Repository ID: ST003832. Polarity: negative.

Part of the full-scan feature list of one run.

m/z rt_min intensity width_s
88.004 9.59 5.5e5 45
390.082 9.59 5.2e5 9
613.165 9.59 5.1e5 7
117.008 9.59 4.0e5 7
104.036 9.59 3.6e5 12
95.014 9.59 3.3e5 6
408.060 9.59 2.8e5 16
521.135 9.59 2.6e5 4
481.103 9.59 2.0e5 6
421.083 9.59 2.0e5 4
288.067 9.61 9.0e4 12
362.047 9.62 6.0e5 4
74.025 9.62 5.8e5 19
110.025 9.62 4.7e5 192
375.013 9.62 3.2e5 4
309.081 9.62 2.5e5 16
201.022 9.64 4.9e5 24
272.089 9.64 3.9e5 10
483.113 9.64 3.3e5 9
248.974 9.64 2.2e5 4
687.163 9.66 5.0e4 13
136.033 9.67 5.5e5 18
145.062 9.67 4.0e5 22
372.039 9.67 3.1e5 12
536.080 9.67 1.8e5 4
148.050 9.69 5.8e5 13
146.040 9.69 5.0e5 10
190.036 9.69 4.1e5 29
337.042 9.69 2.9e5 4
507.081 9.69 1.2e5 19
506.084 9.69 1.0e5 4
438.071 9.71 5.1e4 26
165.020 9.71 2.7e5 88
344.061 9.71 2.7e5 13
355.053 9.71 1.6e5 10
489.143 9.71 1.6e5 9
283.265 9.71 1.5e5 6
322.079 9.71 1.3e5 4
573.149 9.71 9.6e4 4
533.115 9.71 7.7e4 6
168.028 9.74 2.4e5 12
505.145 9.74 2.4e5 9
149.046 9.74 2.2e5 7
242.080 9.74 2.0e5 12
321.047 9.74 1.9e5 19
391.088 9.74 1.0e5 4
420.061 9.74 8.0e4 4
426.069 9.74 6.8e4 4
489.070 9.76 1.5e5 33
78.959 9.76 4.4e5 9
329.113 9.76 3.6e5 10
122.985 9.76 2.7e5 18
377.043 9.76 1.6e5 6
265.057 9.76 1.6e5 14
233.031 9.76 1.2e5 6
568.131 9.76 1.2e5 15
233.156 9.76 1.2e5 4
345.028 9.76 1.1e5 4
318.084 9.76 1.1e5 4
320.063 9.76 1.0e5 6
393.038 9.76 8.7e4 4
367.034 9.78 4.9e4 30
323.063 9.79 5.2e5 26
168.044 9.79 4.7e5 19
129.039 9.79 4.6e5 15
732.141 9.79 3.9e5 12
193.036 9.79 3.8e5 15
318.052 9.79 3.2e5 15
278.999 9.79 2.9e5 14
717.193 9.79 2.8e5 10
157.124 9.79 2.6e5 69
238.979 9.79 1.8e5 15
174.013 9.79 1.7e5 15
142.015 9.79 1.4e5 6
369.068 9.79 1.1e5 4
353.037 9.79 9.5e4 4
278.003 9.79 9.5e4 4
454.102 9.79 9.0e4 15
388.071 9.79 8.4e4 4
228.065 9.79 8.4e4 4
371.042 9.79 8.3e4 6
315.082 9.79 7.5e4 7
338.074 9.79 6.5e4 4
338.046 9.79 5.5e4 4
119.035 9.81 4.4e5 58
350.074 9.81 3.3e5 11
152.012 9.81 1.9e5 12
129.056 9.81 1.6e5 7
189.004 9.81 1.5e5 21
265.020 9.81 1.3e5 5
344.048 9.81 1.1e5 15
370.060 9.81 1.0e5 10
556.107 9.81 9.2e4 16
566.115 9.81 7.8e4 6
488.073 9.81 7.7e4 9
145.051 9.81 7.2e4 9
351.232 9.81 6.5e4 3
225.065 9.81 6.3e4 7
344.979 9.81 5.7e4 4
276.073 9.81 5.6e4 4
287.041 9.81 5.6e4 4
235.047 9.81 5.1e4 4
375.069 9.81 5.1e4 3
313.038 9.81 5.0e4 12
445.079 9.81 4.7e4 4
550.118 9.84 2.4e5 12
98.967 9.84 1.8e5 30
146.000 9.84 1.3e5 6
135.045 9.84 9.6e4 27
366.069 9.84 8.1e4 7
402.049 9.84 7.3e4 6
292.068 9.84 6.2e4 4
309.047 9.84 5.7e4 6
356.031 9.84 5.0e4 4
295.068 9.84 4.8e4 4
130.051 9.86 3.9e5 13
261.073 9.86 3.0e5 9
121.030 9.86 3.0e5 227
261.062 9.86 1.6e5 15
157.051 9.86 1.3e5 18
245.063 9.86 1.3e5 12
161.046 9.86 1.3e5 18
334.126 9.86 1.3e5 10
102.020 9.86 1.2e5 19
84.009 9.86 1.2e5 30
460.079 9.86 9.7e4 17
343.092 9.86 8.3e4 9
230.987 9.86 7.1e4 4
462.079 9.86 7.0e4 16
279.053 9.86 6.6e4 6
233.155 9.86 6.3e4 13
551.070 9.86 5.4e4 19
228.065 9.86 4.9e4 4
520.081 9.86 4.9e4 18
344.032 9.86 4.4e4 4
345.065 9.86 4.2e4 15
175.050 9.89 2.4e5 9
300.050 9.89 1.8e5 10
146.018 9.89 1.4e5 15
229.036 9.89 1.2e5 3
88.041 9.89 9.9e4 10
348.075 9.89 7.5e4 9
353.038 9.89 7.5e4 16
211.002 9.89 7.4e4 12
332.063 9.89 7.0e4 32
256.237 9.89 6.7e4 10
551.122 9.89 6.6e4 9
308.064 9.89 4.8e4 4
375.020 9.89 4.8e4 3
362.050 9.89 4.5e4 4
572.102 9.89 4.2e4 4
78.959 9.91 4.2e5 6
142.999 9.91 3.4e5 64
175.038 9.91 3.2e5 7
129.031 9.91 1.6e5 72
116.035 9.91 1.5e5 16
302.052 9.91 1.5e5 18
889.207 9.91 1.2e5 6
100.012 9.91 9.7e4 6
367.077 9.91 9.3e4 50
343.031 9.91 7.8e4 3
102.028 9.91 7.6e4 7
374.087 9.91 5.1e4 15
476.083 9.91 4.6e4 12
661.159 9.91 4.3e4 7
530.105 9.93 2.8e5 9
706.142 9.93 2.5e5 13
96.009 9.93 1.3e5 25
93.035 9.93 9.5e4 34
158.083 9.93 7.5e4 6
274.057 9.93 7.1e4 12
500.073 9.93 5.7e4 6
546.100 9.93 5.5e4 19
379.070 9.93 5.1e4 4
380.065 9.95 8.8e4 17
354.074 9.96 1.6e5 9
363.057 9.96 1.1e5 10
364.070 9.96 9.9e4 17
558.067 9.96 9.5e4 10
179.056 9.96 9.4e4 7
354.029 9.96 8.0e4 12
388.996 9.96 7.4e4 13
284.268 9.96 5.1e4 3
347.058 9.96 4.8e4 7
433.088 9.96 4.5e4 6
435.079 9.98 4.9e5 16
369.021 9.98 3.4e5 15
355.025 9.98 3.2e5 12
116.983 9.98 2.9e5 31
360.027 9.98 2.1e5 12
702.123 9.98 2.1e5 12
98.025 9.98 2.0e5 83
477.070 9.98 1.6e5 15
192.989 9.98 1.4e5 12
425.017 9.98 1.3e5 11
406.045 9.98 1.2e5 16
453.016 9.98 1.0e5 14
388.034 9.98 7.5e4 13
349.019 9.98 6.2e4 12
425.086 9.98 6.1e4 19
